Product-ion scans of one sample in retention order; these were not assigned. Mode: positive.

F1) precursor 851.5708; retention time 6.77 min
851.5692 999
659.2855 30
660.2900 22

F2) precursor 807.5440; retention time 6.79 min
807.5444 999
659.2856 85
804.5184 52
729.2036 51
747.2166 50
660.2952 48
727.1969 35
805.0201 31
637.3094 30
173.0784 26
731.1968 24
552.5382 19
805.5268 18
728.2084 16
730.2041 15

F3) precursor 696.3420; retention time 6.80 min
659.2875 999
660.2916 222
581.2442 138
637.3060 105

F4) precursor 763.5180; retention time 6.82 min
763.5183 999
760.9910 81
760.4875 71
761.4881 50
464.2787 34
739.2734 29
126.0212 28
740.2656 26
721.2595 22
124.0871 16
761.9720 15
357.2810 14

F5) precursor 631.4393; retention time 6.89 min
631.4386 999
295.1936 83
313.2057 69
331.2188 33
314.2127 28
177.0569 26
301.2126 25
296.1970 14
629.4455 14

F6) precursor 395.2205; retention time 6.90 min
174.9898 999
184.9847 857
173.0108 771
170.9949 763
313.1665 735
158.9951 716
189.0049 640
185.0108 555
331.1762 546
199.0011 474
199.0248 354
176.9848 319
187.0241 294
167.0371 280
187.0043 276
160.9896 257
126.9684 237
311.1643 236
131.0022 233
181.0521 226
155.0122 222
116.9742 215

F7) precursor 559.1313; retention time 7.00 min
559.1301 999
357.0686 65
184.8895 59
301.2094 42
557.2609 28
227.0409 27
356.0742 24

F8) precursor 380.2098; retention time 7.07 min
185.0106 999
170.9963 930
189.0047 739
199.0028 438
187.0073 423
199.0243 373
172.9894 355
143.0000 336
153.0214 314
155.0005 294
181.0522 289
174.9904 286
167.0375 263
156.9810 249
184.9875 232
209.0827 220
131.0005 217
337.1736 216
186.9809 213
152.9976 196
201.0234 187
176.9877 182

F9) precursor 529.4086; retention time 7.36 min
529.4094 999
142.9364 61
140.0728 53

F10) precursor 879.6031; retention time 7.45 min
879.6019 999
877.5818 83

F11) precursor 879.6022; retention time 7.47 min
879.6020 999
877.5826 88
177.1128 11

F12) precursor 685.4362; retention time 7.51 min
685.4357 999
242.8443 41
